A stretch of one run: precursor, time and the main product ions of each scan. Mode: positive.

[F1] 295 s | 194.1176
> 79.0544   1.9
> 93.0699   4.7
> 95.0492   2.3
> 105.0699   2.2
> 107.0491   4.8
> 107.0855   7.0
> 121.0649   2.1
> 121.1014   4.4
> 135.0441   56.1
> 135.0802   4.4
> 135.1168   14.3
> 136.0473   5.7
> 149.0963   6.4
> 153.0908   2.9
> 176.1065   2.9
> 177.0905   5.9
> 178.0864   2.3
> 194.1176   100.0

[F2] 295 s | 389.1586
> 89.0598   7.8
> 95.0492   7.0
> 109.0650   8.4
> 119.0858   6.8
> 159.0807   7.1
> 169.1012   7.7
> 203.1072   6.5
> 245.1169   7.2
> 263.1288   6.6
> 309.1339   8.9
> 325.1425   8.0
> 343.1546   7.8
> 349.1258   7.5
> 355.1412   10.5
> 371.1494   15.1
> 372.1455   8.1
> 372.1838   9.4
> 389.1584   100.0

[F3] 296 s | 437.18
> 87.0443   30.1
> 89.0599   60.0
> 109.0648   28.1
> 119.0857   30.2
> 241.1223   28.2
> 339.1592   38.8
> 355.1509   37.9
> 357.1706   37.9
> 373.1639   29.0
> 375.1372   33.0
> 385.1692   38.7
> 401.1629   35.8
> 403.1322   53.8
> 403.1857   40.7
> 419.1754   36.3
> 420.1708   33.0
> 421.1443   44.1
> 437.1843   100.0

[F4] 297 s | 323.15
> 109.0648   19.0
> 119.0857   20.7
> 145.1013   22.1
> 161.0965   22.0
> 173.0964   22.2
> 175.1121   19.8
> 187.1118   19.6
> 199.1124   24.9
> 203.1059   20.2
> 217.1227   29.3
> 231.1380   25.7
> 259.1331   28.6
> 277.1450   18.9
> 287.1277   26.6
> 305.1396   30.2
> 306.1346   35.5
> 307.1175   19.1
> 323.1481   100.0

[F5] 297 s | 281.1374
> 124.0756   16.0
> 131.0856   14.3
> 133.1014   14.5
> 145.1010   25.7
> 161.0963   16.1
> 171.1167   14.9
> 173.1323   14.7
> 175.1116   19.3
> 189.0912   14.9
> 199.1117   20.5
> 203.1064   18.4
> 217.1226   32.6
> 235.1318   17.3
> 236.1263   15.8
> 245.1176   23.9
> 263.1279   28.1
> 264.1240   34.3
> 281.1364   100.0

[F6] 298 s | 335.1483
> 119.0856   12.0
> 157.1012   12.7
> 161.0960   12.1
> 171.1172   12.0
> 187.1121   12.3
> 215.1075   14.3
> 225.1280   12.1
> 229.1221   16.3
> 243.1375   18.6
> 257.1165   11.4
> 271.1331   23.9
> 289.1439   22.3
> 290.1411   15.0
> 299.1279   11.8
> 317.1386   31.3
> 318.1356   22.9
> 318.1721   16.5
> 335.1478   100.0

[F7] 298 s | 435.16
> 95.0487   9.3
> 107.0851   10.5
> 133.1005   9.4
> 147.0800   9.3
> 173.0952   9.5
> 189.0899   9.5
> 199.1109   9.4
> 215.1058   9.3
> 325.1452   12.5
> 353.1358   9.7
> 371.1468   10.2
> 373.1647   15.6
> 400.1394   11.7
> 401.1607   13.1
> 417.1517   20.8
> 418.1458   17.0
> 419.1677   10.9
> 435.1602   100.0

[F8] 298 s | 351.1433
> 157.1011   20.2
> 171.1165   21.6
> 243.1378   23.6
> 245.1172   24.1
> 259.1316   22.0
> 269.1171   19.5
> 287.1275   26.4
> 287.1634   21.4
> 289.1437   22.2
> 305.1377   27.0
> 315.1225   21.0
> 317.1379   27.6
> 333.1327   38.4
> 333.1700   26.7
> 334.1305   26.0
> 334.1672   27.2
> 335.1491   28.9
> 351.1422   100.0

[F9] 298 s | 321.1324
> 119.0854   16.6
> 145.1015   15.2
> 157.1014   18.5
> 173.0963   19.1
> 187.1123   19.3
> 215.1058   18.2
> 229.1223   20.5
> 257.1165   19.7
> 257.1537   20.5
> 259.1318   15.1
> 275.1283   24.9
> 277.1543   20.7
> 285.1486   18.4
> 303.1233   30.9
> 303.1602   36.8
> 304.1189   21.6
> 304.1560   28.7
> 321.1318   100.0

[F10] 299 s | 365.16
> 199.1117   21.6
> 227.1062   22.0
> 241.1228   23.6
> 255.1375   21.2
> 259.1327   26.8
> 273.1487   21.3
> 283.1326   25.5
> 285.1484   27.1
> 301.1431   49.2
> 303.1597   21.2
> 319.1552   22.4
> 329.1383   30.0
> 331.1543   29.3
> 343.1121   30.0
> 347.1500   45.5
> 348.1475   47.4
> 349.1644   27.3
> 365.1593   100.0

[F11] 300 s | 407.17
> 89.0599   18.6
> 107.0854   13.9
> 119.0858   15.9
> 241.1230   17.7
> 269.1189   15.6
> 297.1485   14.7
> 327.1596   16.4
> 343.1550   18.9
> 344.1546   14.1
> 345.1324   17.6
> 345.1705   13.8
> 373.1241   22.3
> 373.1700   14.5
> 389.1605   33.7
> 390.1558   24.8
> 391.1389   13.6
> 391.1831   17.7
> 407.1695   100.0

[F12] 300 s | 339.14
> 171.1168   38.1
> 173.0955   35.2
> 187.1121   37.4
> 215.1067   35.8
> 217.1229   37.3
> 229.1223   41.6
> 231.1383   39.5
> 257.1176   38.9
> 259.1328   45.5
> 275.1283   62.0
> 277.1433   50.6
> 293.1391   40.7
> 303.1229   47.2
> 305.1382   65.5
> 321.1334   49.8
> 322.1313   49.2
> 323.1494   78.3
> 339.1422   100.0

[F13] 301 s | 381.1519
> 173.0964   39.1
> 229.1221   48.5
> 243.1375   41.6
> 271.1326   47.3
> 273.1486   40.0
> 283.1330   40.5
> 299.1273   49.5
> 301.1432   71.4
> 317.1387   59.7
> 319.1541   53.0
> 329.1386   62.3
> 345.1335   40.6
> 347.1124   42.3
> 347.1496   100.0
> 363.1447   64.7
> 364.1383   54.2
> 365.1614   90.6
> 381.1519   93.5

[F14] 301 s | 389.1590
> 93.0701   7.3
> 95.0492   6.7
> 109.0650   7.6
> 135.0805   7.0
> 227.1068   6.4
> 283.1322   6.1
> 291.1222   6.5
> 297.1476   6.2
> 309.1323   9.1
> 325.1422   7.0
> 337.1287   6.2
> 343.1548   7.8
> 349.1266   7.4
> 355.1389   7.8
> 371.1465   14.7
> 372.1424   11.3
> 372.1883   8.7
> 389.1584   100.0

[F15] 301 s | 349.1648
> 145.1012   16.4
> 157.1008   16.6
> 159.0809   17.4
> 159.1173   16.7
> 199.1115   16.0
> 215.1069   16.0
> 241.1226   17.9
> 243.1370   16.0
> 257.1537   16.4
> 285.1487   24.0
> 303.1230   16.2
> 303.1595   24.4
> 313.1433   15.2
> 331.1184   17.8
> 331.1548   32.1
> 332.1529   30.6
> 333.1699   24.1
> 349.1648   100.0

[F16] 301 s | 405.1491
> 83.0495   8.0
> 89.0600   15.2
> 95.0493   9.2
> 109.0648   8.9
> 133.0860   7.9
> 173.0966   7.4
> 216.1751   15.1
> 323.1278   7.0
> 341.1390   11.1
> 343.1527   10.4
> 359.1499   8.9
> 361.1655   7.7
> 387.1401   18.0
> 387.1830   7.4
> 388.1330   10.5
> 388.1805   7.6
> 389.1611   8.2
> 405.1531   100.0

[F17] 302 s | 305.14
> 105.0701   16.7
> 107.0857   15.2
> 119.0856   15.9
> 133.1012   16.3
> 135.0805   15.7
> 145.1015   21.9
> 157.1015   14.3
> 159.1166   17.5
> 171.1170   16.0
> 199.1120   17.0
> 241.1233   18.5
> 259.1337   26.1
> 260.1293   19.5
> 287.1302   22.2
> 287.1653   25.3
> 288.1234   22.5
> 288.1605   31.9
> 305.1381   100.0

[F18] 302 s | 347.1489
> 105.0700   9.1
> 107.0857   9.8
> 109.0650   10.6
> 133.1013   10.4
> 157.1016   11.1
> 159.1174   9.7
> 183.1174   9.0
> 197.1330   8.9
> 213.1282   10.1
> 241.1229   13.1
> 255.1385   12.3
> 283.1326   16.6
> 301.1437   18.3
> 311.1273   8.6
> 329.1390   20.8
> 329.1771   10.1
> 330.1385   10.2
> 347.1480   100.0

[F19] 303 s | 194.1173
> 93.0698   2.6
> 105.0700   1.7
> 107.0491   5.1
> 107.0857   3.6
> 121.0652   1.8
> 121.1010   3.8
> 131.0855   1.9
> 135.0441   51.4
> 135.0804   4.0
> 135.1168   2.2
> 136.0474   6.5
> 149.0599   2.0
> 149.0963   6.8
> 153.0910   1.5
> 177.0564   1.1
> 177.0903   5.2
> 194.1176   100.0

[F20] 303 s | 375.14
> 93.0700   5.8
> 95.0494   5.8
> 135.0806   6.1
> 149.0965   5.7
> 157.1017   5.8
> 159.0807   7.4
> 173.0962   5.7
> 231.1389   6.0
> 241.1226   5.9
> 311.1271   7.6
> 311.1644   6.4
> 313.1341   5.9
> 329.1397   6.6
> 331.1534   5.7
> 340.1506   5.9
> 357.1317   12.1
> 358.1703   9.4
> 375.1426   100.0

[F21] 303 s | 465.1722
> 83.0494   24.2
> 89.0599   24.9
> 97.0650   23.9
> 107.0856   26.5
> 121.0650   23.9
> 147.0802   24.7
> 227.1070   24.4
> 267.1366   28.3
> 341.1393   24.2
> 367.1549   26.6
> 383.1480   29.0
> 385.1645   31.6
> 401.1607   28.9
> 413.1592   32.3
> 431.1753   40.2
> 447.1671   25.7
> 447.3468   37.1
> 465.1708   100.0

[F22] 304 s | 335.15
> 145.1012   15.3
> 157.1013   13.3
> 159.1171   12.8
> 171.1173   14.6
> 173.0966   18.2
> 187.1121   14.6
> 229.1223   17.5
> 243.1376   20.8
> 271.1334   27.7
> 272.1324   12.7
> 273.1476   13.5
> 289.1436   26.3
> 299.1275   17.2
> 317.1391   28.0
> 317.1752   14.5
> 318.1356   24.9
> 318.1727   17.7
> 335.1479   100.0

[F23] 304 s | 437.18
> 89.0600   54.1
> 133.0858   41.0
> 157.1015   27.1
> 225.1276   27.2
> 285.1485   29.9
> 339.1592   33.1
> 355.1536   28.9
> 357.1711   37.1
> 375.1377   29.9
> 375.1815   27.4
> 385.1648   27.0
> 401.1608   31.3
> 403.1300   45.3
> 403.1855   46.5
> 419.1741   47.2
> 420.1722   37.3
> 421.1486   33.5
> 437.1817   100.0

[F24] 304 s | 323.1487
> 113.0600   16.8
> 119.0855   17.4
> 157.1017   19.8
> 159.1169   16.1
> 161.0961   15.9
> 173.0956   16.8
> 187.1117   17.7
> 199.1120   17.1
> 231.1392   17.0
> 259.1327   27.1
> 261.1473   16.1
> 277.1440   19.8
> 278.1404   17.6
> 279.1721   21.3
> 305.1383   36.2
> 306.1362   22.6
> 307.1541   18.0
> 323.1479   100.0

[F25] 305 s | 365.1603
> 157.1014   28.1
> 166.1229   28.8
> 241.1223   33.3
> 255.1387   30.6
> 259.1337   28.0
> 273.1498   29.0
> 283.1335   34.5
> 285.1494   32.5
> 301.1443   47.1
> 303.1598   32.6
> 319.1554   34.9
> 329.1397   39.4
> 331.1548   43.4
> 343.1118   37.0
> 347.1512   50.8
> 348.1489   44.1
> 349.1673   39.2
> 365.1602   100.0

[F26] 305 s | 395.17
> 89.0598   35.0
> 229.1222   34.6
> 271.1328   37.7
> 285.1484   32.3
> 313.1429   40.2
> 315.1222   37.4
> 315.1585   49.2
> 331.1540   48.9
> 333.1331   49.0
> 343.1552   43.6
> 359.1495   35.8
> 361.1272   56.4
> 361.1656   66.1
> 377.1608   55.9
> 378.1566   40.5
> 379.1343   54.5
> 379.1819   39.7
> 395.1682   100.0

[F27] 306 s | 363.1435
> 157.1017   12.6
> 171.1169   13.4
> 199.1120   14.4
> 213.1280   11.4
> 229.1225   13.8
> 243.1390   11.5
> 271.1329   15.4
> 299.1274   16.7
> 299.1644   16.9
> 301.1445   15.9
> 317.1385   23.7
> 327.1590   14.3
> 345.1330   23.4
> 345.1676   17.9
> 346.1303   12.3
> 346.1672   24.5
> 347.1501   15.2
> 363.1420   100.0

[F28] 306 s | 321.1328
> 105.0701   14.4
> 145.1018   14.1
> 159.1169   14.1
> 171.1170   18.3
> 173.0963   15.8
> 185.1324   14.2
> 215.1070   17.7
> 229.1219   17.7
> 257.1534   23.0
> 275.1281   16.7
> 275.1627   20.2
> 276.1298   14.1
> 276.1613   15.0
> 303.1234   21.5
> 303.1596   29.0
> 304.1187   19.6
> 304.1570   22.7
> 321.1323   100.0

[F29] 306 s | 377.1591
> 107.0857   8.6
> 171.1173   8.9
> 225.1280   8.8
> 229.1220   9.4
> 253.1240   10.1
> 267.1387   11.0
> 271.1320   9.0
> 285.1479   10.0
> 313.1436   16.6
> 314.1415   8.9
> 315.1593   9.7
> 331.1548   16.4
> 332.1522   12.4
> 341.1392   9.0
> 359.1500   23.3
> 360.1454   13.1
> 361.1680   9.4
> 377.1584   100.0

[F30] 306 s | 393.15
> 89.0599   24.7
> 241.1227   15.7
> 267.1375   16.8
> 283.1326   15.8
> 285.1485   16.8
> 301.1432   19.9
> 311.1273   19.4
> 313.1426   17.0
> 329.1384   28.4
> 331.1542   20.6
> 347.1505   19.4
> 357.1336   17.9
> 359.1495   27.4
> 375.1399   25.5
> 375.1868   15.6
> 376.1843   16.8
> 377.1593   25.8
> 393.1523   100.0

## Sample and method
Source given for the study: environmental samples
Instrument: Q Exactive
Preparation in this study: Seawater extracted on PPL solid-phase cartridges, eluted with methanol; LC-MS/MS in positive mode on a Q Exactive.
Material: seawater dissolved organic matter
Method: positive mode
Extract: PPL solid-phase extraction
Data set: Marine DOM Hawaii K-Bay Survey
